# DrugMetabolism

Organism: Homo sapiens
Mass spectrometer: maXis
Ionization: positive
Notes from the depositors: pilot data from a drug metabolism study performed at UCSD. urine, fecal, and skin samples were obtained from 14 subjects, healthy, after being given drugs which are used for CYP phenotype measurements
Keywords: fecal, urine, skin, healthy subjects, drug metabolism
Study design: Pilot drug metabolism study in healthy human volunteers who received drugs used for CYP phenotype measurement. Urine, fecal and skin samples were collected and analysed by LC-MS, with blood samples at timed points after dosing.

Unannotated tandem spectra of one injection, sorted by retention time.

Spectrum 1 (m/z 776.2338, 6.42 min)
80.9476 (10)
207.0302 (19)
218.9175 (11)
223.0634 (36)
225.0468 (9)
240.9721 (12)
268.8111 (11)
281.0494 (17)
297.0824 (17)
299.0482 (16)
299.0769 (11)
300.0657 (13)
308.8138 (10)
341.0228 (10)
355.0728 (68)
357.0683 (28)
359.0287 (39)
361.0301 (10)
365.7891 (16)
371.1035 (100)
372.1045 (15)
373.0942 (31)
400.7278 (9)
429.0867 (28)
430.0833 (18)
436.9827 (13)
437.1982 (9)
445.1183 (37)
446.1158 (26)
447.1179 (15)
528.7814 (12)
551.2377 (11)
587.6575 (9)
618.5397 (9)
690.8599 (12)
745.3601 (9)

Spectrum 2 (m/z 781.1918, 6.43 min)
129.1187 (4)
149.0497 (8)
223.0651 (15)
225.0737 (4)
226.9459 (5)
269.9977 (4)
281.0510 (6)
283.0494 (4)
300.0576 (8)
322.9753 (4)
336.9689 (5)
340.1566 (5)
342.7725 (6)
352.7940 (4)
357.0641 (5)
358.0648 (4)
361.0174 (5)
370.9174 (4)
371.0950 (11)
372.1004 (12)
373.0951 (11)
374.0997 (6)
375.0923 (5)
391.1058 (4)
431.0933 (4)
438.2072 (5)
445.1223 (8)
447.1187 (12)
448.1140 (5)
451.1230 (5)
505.0929 (4)
570.8510 (4)
598.8273 (4)
607.3842 (4)
777.5648 (5)
781.1921 (100)

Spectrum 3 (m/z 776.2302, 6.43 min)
198.9271 (15)
221.0660 (17)
221.0993 (16)
223.0763 (17)
248.1111 (26)
281.0517 (27)
287.0011 (22)
297.0859 (25)
298.0813 (16)
299.0634 (38)
300.0627 (17)
349.1615 (22)
355.0772 (36)
356.0643 (30)
370.7411 (18)
371.0631 (22)
371.1004 (100)
372.1075 (58)
373.1255 (17)
374.7323 (22)
376.9876 (17)
381.2936 (43)
383.0108 (16)
429.0924 (18)
430.0837 (21)
445.1293 (32)
446.1043 (23)
485.3516 (17)
496.9759 (21)
555.0167 (16)
599.0123 (16)
603.1171 (17)
655.9991 (16)
732.5909 (23)
741.1577 (16)
744.9578 (17)

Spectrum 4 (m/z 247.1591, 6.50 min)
75.9483 (9)
80.9438 (7)
120.9867 (5)
124.0873 (100)
125.0911 (7)
148.0690 (4)
149.0003 (9)
165.1126 (23)
189.9887 (9)
204.8984 (6)
206.1384 (6)
235.9128 (6)

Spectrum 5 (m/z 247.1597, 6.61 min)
80.9468 (10)
107.9651 (5)
124.0865 (100)
125.0751 (6)
125.0915 (13)
146.9701 (5)
148.0859 (8)
183.9154 (7)
187.9641 (4)
189.1140 (4)
200.0526 (7)

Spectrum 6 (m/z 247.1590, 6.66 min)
80.9467 (7)
112.0839 (9)
124.0644 (9)
124.0858 (100)
124.1245 (5)
125.0889 (14)
165.1150 (5)
220.1808 (9)
240.8725 (10)
247.1604 (7)

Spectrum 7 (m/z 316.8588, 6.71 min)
80.9476 (100)
82.9430 (17)
87.0451 (5)
90.9754 (11)
107.9669 (23)
117.0311 (4)
118.9732 (4)
129.9708 (4)
132.9852 (4)
150.9948 (5)
158.9635 (8)
176.0254 (6)
182.8705 (4)
184.8914 (4)
188.9016 (5)
190.9028 (12)
191.9027 (9)
196.8636 (5)
204.9281 (7)
215.9519 (4)
217.1670 (4)
247.9215 (4)
249.9196 (6)
250.8841 (5)
254.8216 (4)
255.0590 (4)
256.8237 (8)
259.1193 (5)
276.1146 (5)
292.9592 (5)
293.0742 (5)
295.8873 (6)
297.0030 (5)
311.9854 (4)
315.1459 (10)
315.1893 (16)

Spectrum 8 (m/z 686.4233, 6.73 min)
147.0500 (14)
158.9660 (19)
186.9708 (19)
193.9550 (16)
208.8966 (23)
216.9265 (12)
230.7866 (13)
230.8098 (12)
234.9196 (21)
258.8208 (20)
274.0575 (15)
274.8720 (15)
277.2007 (11)
279.9188 (15)
284.9059 (16)
292.9747 (12)
297.1331 (11)
300.8156 (12)
312.9380 (14)
382.7391 (19)
414.8067 (13)
416.0515 (10)
416.1684 (15)
457.6981 (14)
486.0293 (21)
557.2796 (12)
616.2995 (12)
619.5248 (13)
645.1281 (18)
651.2265 (14)
667.1603 (14)
683.2885 (15)
683.4489 (13)
683.7574 (16)
683.9694 (13)
686.4303 (100)

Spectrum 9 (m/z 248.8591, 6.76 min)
80.9464 (19)
82.9457 (15)
119.9545 (7)
124.0867 (100)
125.0900 (7)
185.9659 (8)
189.1085 (7)
193.0799 (10)
221.9190 (15)
247.1786 (10)

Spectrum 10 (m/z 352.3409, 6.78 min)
75.0253 (20)
86.9729 (12)
90.9759 (11)
91.0563 (11)
99.0612 (15)
100.0491 (10)
119.1012 (9)
125.1296 (11)
127.0911 (12)
132.9878 (8)
153.1629 (9)
167.1352 (11)
175.0305 (8)
180.0757 (6)
195.1017 (7)
196.1005 (7)
216.9214 (10)
231.2207 (9)
265.2043 (5)
270.2670 (7)
295.0961 (9)
295.1821 (7)
301.2857 (10)
311.3140 (7)
329.3228 (100)
330.3230 (37)
331.3108 (9)
331.7520 (6)
332.3008 (16)
347.3468 (7)
352.3391 (77)

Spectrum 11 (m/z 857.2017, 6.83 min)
223.0641 (8)
233.9089 (10)
285.0138 (11)
298.0779 (12)
302.8018 (10)
327.8241 (12)
354.1664 (11)
356.0598 (11)
367.8754 (9)
373.0955 (8)
374.1243 (13)
392.7430 (12)
415.9810 (9)
439.2280 (9)
447.9083 (12)
449.8355 (9)
458.6908 (11)
465.8703 (14)
492.0072 (9)
493.0555 (10)
504.1068 (10)
515.0061 (11)
587.3295 (9)
618.7171 (9)
687.0811 (10)
697.9649 (13)
714.9620 (11)
739.8867 (8)
771.6274 (8)
775.0366 (11)
795.5367 (8)
854.5510 (11)
855.1212 (9)
855.2064 (100)
855.4506 (8)
857.2062 (81)

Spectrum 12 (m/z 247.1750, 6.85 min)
80.9475 (16)
107.0592 (5)
117.9634 (4)
124.0874 (100)
125.0923 (11)
138.0751 (2)
148.0883 (5)
160.0567 (4)
189.1203 (3)
206.1383 (6)
228.1282 (2)
228.2392 (3)

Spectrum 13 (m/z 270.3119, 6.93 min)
104.9917 (4)
133.9755 (5)
139.9965 (5)
141.9939 (4)
146.0683 (4)
186.2197 (6)
200.0538 (4)
200.9742 (5)
210.9953 (5)
221.9492 (3)
270.3136 (100)

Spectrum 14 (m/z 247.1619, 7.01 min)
80.9459 (10)
106.0841 (3)
124.0638 (3)
124.0857 (100)
125.0810 (9)
148.0830 (11)
165.1117 (16)
204.9682 (4)
206.1385 (5)
213.0021 (6)
217.8831 (6)
240.8719 (8)

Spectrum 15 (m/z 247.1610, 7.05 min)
80.9478 (7)
120.9820 (5)
124.0517 (9)
124.0870 (100)
125.0895 (20)
129.9423 (6)
148.0860 (6)
165.1128 (10)
177.8622 (6)
184.8743 (6)
190.1272 (5)
203.0532 (5)
206.1391 (7)
219.8839 (4)
222.8451 (4)
230.8907 (3)

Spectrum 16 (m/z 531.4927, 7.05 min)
80.9481 (43)
82.9445 (28)
129.9835 (55)
148.0480 (34)
196.8743 (42)
206.8938 (33)
209.9009 (60)
218.9277 (69)
226.9462 (40)
257.9622 (52)
294.9376 (52)
305.9015 (51)
310.3030 (40)
312.7782 (30)
317.8057 (75)
327.8103 (45)
328.8257 (54)
337.1020 (36)
381.1505 (37)
404.9739 (57)
444.8025 (48)
451.7748 (36)
465.7890 (36)
475.3018 (40)
476.9184 (30)
484.3511 (37)
485.8090 (34)
492.9822 (57)
511.9755 (49)
528.4406 (24)
529.4089 (100)

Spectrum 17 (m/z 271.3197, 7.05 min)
132.9797 (24)
153.0278 (22)
186.2072 (24)
271.3207 (100)

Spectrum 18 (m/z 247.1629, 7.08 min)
80.9482 (13)
107.9657 (6)
124.0631 (12)
124.0858 (100)
125.0889 (17)
148.0897 (19)
165.1183 (10)
188.9043 (3)
191.0323 (4)
199.9825 (4)
206.1478 (7)
213.0101 (4)
232.8652 (5)
247.1639 (7)

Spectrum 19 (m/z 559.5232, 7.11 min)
82.9276 (8)
198.8626 (20)
206.8970 (9)
215.9847 (7)
216.9250 (10)
222.8462 (9)
251.1369 (10)
266.8456 (9)
275.0927 (10)
277.9705 (9)
289.9158 (8)
308.8422 (9)
308.9913 (9)
325.8741 (14)
344.8765 (10)
349.0253 (17)
353.9777 (9)
386.8604 (11)
392.9489 (9)
402.7467 (8)
409.7392 (9)
414.9372 (8)
415.0225 (7)
416.9745 (8)
420.1741 (9)
445.0020 (10)
474.9908 (9)
492.8275 (7)
493.4818 (9)
499.7801 (9)
519.0068 (11)
527.4070 (9)
540.4775 (11)
557.2686 (10)
557.3624 (10)
559.5218 (100)

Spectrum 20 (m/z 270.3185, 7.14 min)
82.9422 (50)
186.2246 (52)
198.0760 (57)
209.0258 (43)
246.0560 (52)
253.2142 (62)
254.2508 (100)

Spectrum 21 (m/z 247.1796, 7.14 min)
124.0851 (100)
125.0871 (12)
148.0873 (3)
165.1110 (5)
166.1240 (4)
206.1434 (6)
207.1494 (5)
229.0614 (5)

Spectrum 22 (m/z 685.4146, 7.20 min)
80.9454 (54)
165.9266 (69)
190.0567 (78)
215.2327 (86)
216.9162 (49)
226.9045 (51)
256.8322 (44)
282.9999 (49)
286.0955 (41)
310.1685 (42)
327.9294 (51)
341.0195 (42)
352.8147 (58)
358.8817 (47)
371.1689 (56)
392.1188 (41)
409.3542 (41)
429.0784 (63)
443.1902 (58)
449.8466 (37)
464.8932 (46)
471.1024 (41)
482.9666 (49)
506.6740 (44)
515.8664 (56)
516.7797 (64)
548.0631 (44)
552.0953 (41)
562.1161 (39)
562.8110 (37)
569.3766 (100)
570.3867 (98)
613.5455 (51)
643.2234 (42)
650.7416 (41)
683.3137 (46)

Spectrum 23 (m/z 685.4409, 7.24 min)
187.9912 (7)
206.8944 (5)
245.8351 (7)
248.8844 (6)
264.8535 (9)
278.9113 (6)
282.9324 (6)
289.1277 (12)
292.9849 (7)
295.1000 (6)
295.1602 (11)
296.8983 (5)
318.8586 (7)
352.9189 (7)
376.9523 (11)
389.3323 (7)
404.9754 (6)
407.2713 (7)
407.7266 (7)
436.0564 (9)
440.9702 (9)
450.8388 (6)
459.0636 (7)
469.7080 (6)
477.0059 (7)
479.9687 (7)
498.6889 (6)
502.8480 (7)
505.0341 (7)
568.4655 (5)
626.9694 (6)
661.8206 (7)
681.4151 (5)
683.4555 (8)
683.6141 (6)
685.4439 (100)

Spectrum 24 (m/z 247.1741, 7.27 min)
80.9478 (11)
124.0863 (100)
125.0837 (5)
131.9339 (4)
148.0842 (6)
149.0836 (3)
206.1418 (4)
236.8677 (3)

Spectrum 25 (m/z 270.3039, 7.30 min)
186.2141 (82)
187.0452 (82)
231.0269 (56)
235.0544 (74)
254.2450 (100)

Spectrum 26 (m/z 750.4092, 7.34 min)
80.9465 (19)
107.9667 (11)
172.9747 (12)
184.8887 (11)
192.9474 (12)
204.0609 (12)
207.1139 (11)
216.9214 (19)
231.9722 (10)
238.8596 (13)
254.8222 (10)
286.8391 (13)
286.9919 (9)
287.1945 (9)
292.9501 (12)
332.1595 (10)
383.0585 (16)
400.7315 (12)
424.9069 (10)
430.0592 (10)
441.3274 (10)
457.0550 (11)
473.1499 (10)
478.7550 (10)
508.1905 (11)
584.9990 (12)
610.5775 (10)
632.4110 (10)
687.6277 (10)
693.3531 (14)
709.3818 (100)
710.3862 (49)
711.3849 (100)
712.3814 (19)
714.4238 (14)
748.0005 (10)

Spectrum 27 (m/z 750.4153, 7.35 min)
82.9451 (13)
150.9328 (6)
184.9787 (7)
205.0483 (9)
206.9978 (9)
216.9224 (15)
221.0096 (8)
226.9485 (8)
249.9321 (7)
258.9905 (6)
270.9860 (9)
300.9987 (8)
307.8737 (8)
315.1717 (6)
321.2567 (7)
352.8976 (8)
425.9769 (7)
434.8032 (6)
489.1757 (6)
494.9413 (9)
548.8311 (7)
553.7993 (8)
562.6468 (7)
568.9107 (6)
637.0008 (8)
638.2876 (14)
655.3144 (7)
693.3384 (19)
694.3586 (9)
695.3567 (9)
708.1381 (7)
709.3804 (100)
710.3824 (43)
711.3784 (36)
712.4067 (21)
713.3895 (7)

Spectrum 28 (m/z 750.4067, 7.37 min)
131.0551 (7)
156.9749 (10)
218.9215 (12)
226.9461 (8)
227.0051 (7)
253.0826 (6)
294.0062 (7)
296.8760 (6)
300.0082 (6)
311.0307 (7)
336.0708 (7)
342.8702 (6)
352.7920 (8)
354.8599 (6)
361.8048 (6)
387.2018 (6)
408.8212 (8)
417.7868 (7)
424.7086 (7)
462.7278 (6)
471.1466 (8)
517.8246 (7)
528.8570 (6)
554.9595 (6)
632.4466 (6)
688.9808 (9)
693.3328 (8)
706.9695 (8)
709.3829 (100)
710.3767 (61)
710.9755 (8)
711.3804 (55)
712.3776 (22)
713.3951 (8)
723.6520 (9)
741.9901 (10)

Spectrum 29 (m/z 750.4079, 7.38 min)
80.9474 (8)
90.9758 (5)
140.0673 (6)
154.0854 (5)
158.9636 (5)
184.8920 (6)
245.9453 (6)
255.1198 (6)
262.1973 (6)
276.8853 (5)
301.8922 (6)
331.1621 (6)
387.2116 (6)
388.2190 (5)
392.8001 (6)
411.1396 (6)
416.7787 (8)
422.9010 (6)
440.9384 (5)
443.1026 (5)
449.1404 (7)
532.6832 (6)
579.0196 (6)
631.4206 (5)
681.7906 (7)
690.7911 (7)
693.3550 (13)
694.3458 (5)
695.3451 (5)
709.3777 (100)
710.3870 (49)
711.3843 (32)
712.3932 (14)
713.1397 (6)
713.3708 (6)
747.5942 (6)

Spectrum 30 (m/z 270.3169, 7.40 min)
132.9867 (6)
135.0030 (12)
143.9488 (5)
166.0868 (10)
184.2061 (4)
186.2142 (3)
207.7972 (7)
254.2231 (6)
268.2558 (8)
270.3188 (100)

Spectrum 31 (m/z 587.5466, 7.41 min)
80.9467 (9)
82.9456 (9)
158.9616 (7)
177.1299 (7)
190.9070 (7)
200.9555 (5)
218.9306 (6)
226.8783 (5)
226.9482 (7)
248.8616 (9)
254.8200 (11)
266.8438 (6)
281.9012 (5)
294.9419 (6)
301.2091 (5)
314.9532 (6)
351.2139 (6)
352.8661 (6)
352.8950 (7)
371.8123 (5)
390.9843 (5)
404.0092 (5)
407.7665 (5)
417.8058 (5)
420.9224 (9)
439.1226 (7)
458.2228 (8)
459.8573 (7)
518.9867 (9)
528.4443 (6)
529.3915 (5)
549.4410 (5)
582.7145 (8)
585.3868 (5)
585.4446 (50)
587.5536 (100)

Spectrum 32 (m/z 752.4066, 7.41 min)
133.9827 (6)
171.0827 (5)
216.9203 (17)
251.0833 (5)
253.0807 (6)
256.8203 (6)
256.9597 (6)
257.9341 (5)
271.0765 (10)
297.8117 (7)
299.0264 (6)
303.0701 (6)
329.1207 (5)
343.8737 (5)
344.7722 (6)
377.0272 (5)
385.7997 (5)
403.8017 (5)
419.8102 (6)
473.1451 (8)
527.0090 (5)
534.1163 (7)
573.2431 (6)
631.4116 (10)
638.3090 (10)
655.3301 (11)
693.3350 (18)
694.3530 (17)
695.3411 (12)
709.0325 (7)
709.3813 (100)
710.3792 (48)
711.3879 (74)
712.3802 (22)
713.3796 (6)
713.4181 (8)

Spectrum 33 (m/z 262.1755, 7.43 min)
80.9374 (7)
138.1027 (11)
145.0970 (8)
161.0947 (11)
202.0938 (12)
220.8934 (16)
262.1777 (100)

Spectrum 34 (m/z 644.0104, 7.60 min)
219.8634 (11)
226.8923 (6)
251.1132 (6)
255.8065 (6)
440.8844 (6)
504.5994 (8)
534.7632 (6)
561.6484 (6)
562.6420 (7)
582.0219 (4)
608.1209 (6)
617.7025 (5)
620.1058 (7)
638.5883 (8)
639.1131 (4)
644.0129 (100)
